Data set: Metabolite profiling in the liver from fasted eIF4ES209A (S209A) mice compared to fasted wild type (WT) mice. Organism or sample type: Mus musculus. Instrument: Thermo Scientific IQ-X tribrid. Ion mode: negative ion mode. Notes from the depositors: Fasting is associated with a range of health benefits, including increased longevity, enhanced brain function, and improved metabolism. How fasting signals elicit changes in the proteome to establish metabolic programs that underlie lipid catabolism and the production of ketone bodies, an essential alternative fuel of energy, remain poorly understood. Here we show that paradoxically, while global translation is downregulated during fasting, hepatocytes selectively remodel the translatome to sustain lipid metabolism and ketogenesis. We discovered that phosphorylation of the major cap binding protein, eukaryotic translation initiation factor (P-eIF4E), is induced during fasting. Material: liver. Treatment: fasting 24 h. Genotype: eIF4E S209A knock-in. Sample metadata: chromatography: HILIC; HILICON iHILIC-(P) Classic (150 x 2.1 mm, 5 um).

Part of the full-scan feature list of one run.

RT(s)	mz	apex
482	308.031	2.6e4
482	160.054	2.2e4
482	788.088	2.0e4
482	85.125	1.8e4
482	116.047	1.4e4
482	620.101	1.3e4
482	489.141	1.3e4
482	234.697	1.2e4
482	315.023	1.2e4
482	140.012	1.0e4
484	290.034	1.1e5
484	122.985	9.9e4
484	168.043	7.9e4
484	225.065	7.0e4
484	198.041	5.2e4
484	95.962	5.2e4
484	152.012	4.6e4
484	154.051	4.5e4
484	949.174	4.2e4
484	124.040	3.4e4
484	280.036	2.7e4
484	343.128	2.7e4
484	242.080	2.5e4
484	110.061	1.6e4
484	225.099	1.5e4
484	273.024	1.3e4
484	98.974	1.1e4
484	96.973	9.8e3
485	87.045	7.5e4
485	307.115	2.5e4
485	343.091	1.4e4
485	144.030	1.2e4
487	304.115	8.4e4
487	245.078	3.8e4
487	111.508	3.2e4
487	141.056	2.7e4
487	227.068	2.3e4
487	217.083	1.7e4
487	97.066	1.6e4
487	202.036	1.5e4
487	250.093	1.2e4
487	224.037	1.1e4
487	184.038	1.1e4
488	116.035	1.7e5
488	200.057	1.3e5
488	156.067	6.9e4
488	108.530	5.0e4
488	382.100	2.7e4
488	162.077	1.3e4
488	317.992	1.2e4
490	131.083	1.6e5
490	423.030	6.3e4
490	176.936	3.8e4
490	349.089	3.2e4
490	161.037	3.2e4
490	191.997	2.9e4
490	273.966	2.2e4
490	260.971	1.7e4
490	120.013	1.3e4
490	316.086	1.0e4
492	529.118	6.4e4
492	239.023	4.4e4
492	86.517	3.2e4
492	156.036	2.4e4
492	301.966	2.3e4
492	348.060	1.4e4
492	117.056	1.3e4
493	333.059	1.1e5
493	171.013	5.2e4
493	478.090	4.4e4
493	296.021	4.0e4
493	396.037	3.5e4
493	116.983	3.3e4
493	122.976	2.2e4
493	367.065	2.0e4
493	595.044	1.3e4
493	196.038	1.0e4
495	518.070	5.2e4
495	192.990	4.0e4
495	515.034	4.0e4
495	537.016	3.4e4
495	472.063	3.3e4
495	253.998	2.5e4
495	365.002	2.3e4
495	210.008	1.6e4
495	709.027	1.5e4
495	85.755	1.4e4
495	366.966	1.4e4
495	306.050	1.2e4
495	96.960	1.2e4
495	85.756	1.1e4
495	382.095	1.1e4
495	152.996	1.0e4
496	203.067	1.1e5
496	185.057	7.6e4
496	229.083	2.5e4
496	560.080	2.2e4
496	250.973	2.1e4
496	286.093	1.8e4
496	363.034	1.8e4
496	677.077	1.7e4
496	375.081	1.6e4
496	383.015	1.6e4
496	216.136	1.5e4
496	455.154	1.4e4
496	261.008	1.2e4
498	254.034	6.6e4
498	468.129	5.5e4
498	331.126	5.4e4
498	166.015	3.5e4
498	362.032	3.3e4
498	122.025	2.9e4
498	303.049	2.1e4
498	365.049	1.9e4
498	154.975	1.6e4
498	204.051	1.5e4
498	117.012	1.5e4
499	117.014	6.1e4
499	253.050	2.6e4
499	670.092	1.9e4
499	117.028	1.5e4
499	274.105	1.5e4
499	174.052	1.3e4
499	480.184	1.1e4
499	624.085	1.0e4
501	422.954	3.8e4
501	138.980	3.3e4
501	459.031	3.0e4
501	448.043	2.2e4
501	334.126	2.2e4
501	80.757	1.7e4
501	280.023	1.7e4
501	73.031	1.4e4
501	80.758	1.4e4
501	73.032	1.3e4
501	571.085	1.2e4
501	161.010	1.2e4
501	71.896	1.1e4
502	319.044	6.6e4
502	247.049	6.2e4
502	323.020	4.8e4
502	230.022	4.4e4
502	147.022	2.3e4
502	659.114	2.1e4
502	531.051	2.1e4
502	345.011	2.1e4
502	630.112	2.1e4
502	471.066	1.4e4
502	717.119	1.4e4
502	605.127	1.1e4
504	558.065	1.3e5
504	811.136	6.4e4
504	258.039	3.7e4
504	171.041	2.3e4
504	416.027	2.0e4
504	203.056	1.2e4
504	547.122	1.0e4
505	85.030	1.5e5
505	337.056	1.5e5
505	193.035	8.0e4
505	133.014	7.5e4
505	141.019	5.2e4
505	530.106	3.3e4
505	97.030	2.8e4
505	415.146	1.1e4
507	177.041	1.3e5
507	116.035	9.3e4
507	239.034	5.1e4
507	173.068	2.0e4
507	930.110	1.8e4
507	313.044	1.7e4
507	227.033	1.3e4
507	353.076	1.2e4
507	225.008	1.0e4
508	240.018	1.3e5
508	300.049	1.3e5
508	190.018	6.7e4
508	260.089	3.9e4
508	280.104	2.7e4
508	426.162	2.6e4
508	406.118	9.8e3
510	136.991	1.4e5
510	314.019	7.0e4
510	111.020	6.0e4
510	145.014	5.7e4
510	628.056	4.6e4
510	202.072	3.2e4
510	198.054	2.6e4
510	448.113	2.6e4
510	151.518	1.9e4
510	322.114	1.6e4
510	151.522	1.4e4
510	90.010	1.3e4
510	644.029	1.1e4
510	170.057	9.9e3
512	172.025	1.4e5
512	280.013	3.9e4
512	192.018	3.2e4
512	105.936	2.8e4
512	627.122	2.1e4
512	194.997	2.0e4
512	208.029	1.7e4
512	509.084	1.6e4
512	313.058	1.3e4
512	178.072	1.1e4
513	351.098	1.4e5
513	190.036	1.1e5
513	93.001	1.0e5
513	80.965	8.1e4
513	154.015	6.7e4
513	223.046	5.4e4
513	183.006	5.1e4
513	273.038	4.8e4
513	100.986	3.0e4
513	278.088	2.8e4
513	392.113	2.6e4
513	110.025	1.8e4
513	362.050	1.8e4
513	243.028	1.7e4
513	116.960	1.4e4
513	166.023	1.3e4
513	215.056	1.3e4
513	100.023	1.3e4
513	143.064	1.2e4
513	233.078	1.2e4
513	296.081	1.0e4
515	275.125	1.3e5
515	397.995	9.6e4
515	207.015	5.7e4
515	470.083	5.5e4
515	622.105	2.7e4
515	74.517	1.8e4
515	528.089	1.7e4
515	218.103	1.6e4
515	506.092	1.4e4
515	74.519	1.3e4
515	107.934	1.3e4
515	136.033	1.3e4
516	202.033	1.6e5
516	216.051	9.3e4
516	396.047	6.6e4
516	105.019	5.4e4
516	613.140	4.9e4
516	221.067	4.9e4
516	267.028	3.9e4
516	96.960	2.4e4
516	154.051	2.0e4
516	167.002	1.7e4
516	202.535	1.6e4
516	152.986	1.2e4
518	332.039	1.5e5
518	115.040	1.1e5
518	268.983	7.8e4
518	159.030	5.7e4
518	182.997	5.0e4
518	262.003	3.9e4
518	222.062	2.3e4
518	991.209	1.4e4
518	239.077	1.3e4
519	355.088	5.8e4
519	421.006	3.0e4
519	326.989	2.2e4
519	157.014	2.0e4
521	173.016	3.9e4
521	219.978	3.4e4
521	774.069	3.4e4
521	277.033	3.1e4
521	329.732	2.2e4
521	453.065	2.0e4
521	618.086	1.6e4
521	467.091	1.5e4
521	544.090	1.5e4
521	542.994	1.4e4
521	116.527	1.2e4
522	444.033	5.6e4
522	158.925	5.4e4
522	96.966	5.1e4
522	314.905	4.9e4
522	390.900	4.7e4
522	853.051	4.2e4
522	308.058	3.1e4
522	290.968	2.0e4
522	254.913	1.8e4
522	433.943	1.7e4
522	96.976	1.7e4
522	643.949	1.6e4
522	174.947	1.6e4
522	198.918	1.5e4
522	630.119	1.4e4
522	106.505	1.4e4
522	531.920	1.3e4
522	412.869	1.3e4
522	335.966	1.2e4
522	197.022	1.1e4
522	106.507	1.1e4
522	212.508	1.0e4
522	345.026	1.0e4
524	194.955	4.1e4
524	275.017	4.0e4
524	621.976	3.3e4
524	216.929	3.3e4
524	231.028	3.0e4
524	73.573	1.5e4
524	220.048	1.4e4
524	404.054	1.4e4
524	611.145	1.4e4
524	334.880	1.1e4
524	132.946	1.1e4
524	488.877	1.1e4
526	331.574	5.4e4
526	230.997	2.9e4
526	78.956	1.5e4
527	279.072	1.8e4
527	316.044	1.3e4
529	512.823	1.9e4
529	414.846	1.4e4
529	261.109	1.0e4
530	71.014	7.9e4
530	133.007	2.4e4
530	302.065	1.2e4
530	230.991	1.1e4
532	275.022	1.1e5
532	133.008	4.2e4
532	420.022	3.4e4
532	331.948	3.3e4
532	274.025	1.9e4
532	374.092	1.0e4
533	322.045	1.6e5
535	133.017	1.6e5
535	133.019	1.5e5
535	133.020	8.2e4
535	303.131	8.0e4
535	133.011	5.1e4
535	348.026	3.7e4
535	115.007	3.7e4
535	72.993	3.5e4
535	405.948	3.3e4
535	412.883	3.1e4
535	115.006	3.0e4
535	133.022	2.9e4
535	610.166	2.7e4
535	133.024	2.3e4
535	288.120	2.1e4
535	118.952	2.0e4
535	755.075	2.0e4
535	136.962	1.8e4
535	304.992	1.6e4
535	605.194	1.2e4
535	232.940	1.1e4
535	227.033	1.0e4
536	422.026	1.0e5
536	356.999	4.9e4
536	91.030	4.6e4
536	479.949	3.8e4
538	560.140	3.3e4
538	221.060	2.1e4
538	119.976	1.8e4
538	135.023	1.6e4
538	467.044	1.4e4
538	135.038	1.0e4
540	404.014	1.3e5
540	79.957	2.4e4
540	279.567	1.4e4
540	361.008	1.2e4
540	300.109	1.1e4
540	106.981	1.0e4
541	80.965	1.0e5
541	306.940	7.2e4
541	137.034	2.3e4
541	172.955	1.9e4
541	96.966	1.8e4
541	201.004	1.6e4
541	182.997	1.5e4
541	265.057	1.2e4
541	738.983	1.1e4
543	387.118	1.1e5
543	75.009	9.7e4
543	98.025	9.4e4
543	189.052	3.9e4
543	314.019	3.3e4
543	411.059	3.0e4
543	891.113	1.5e4
543	662.988	1.5e4
544	274.141	5.8e4
544	296.008	5.2e4
544	351.057	2.5e4
544	231.135	2.4e4
544	217.119	1.4e4
544	280.013	1.4e4
544	198.992	1.0e4
546	727.111	1.7e4
546	369.071	1.2e4
547	241.012	9.3e4
547	535.037	9.1e4
547	289.141	6.4e4
547	387.010	5.0e4
547	308.081	3.7e4
547	168.991	3.6e4
547	300.040	3.2e4
547	579.073	1.6e4
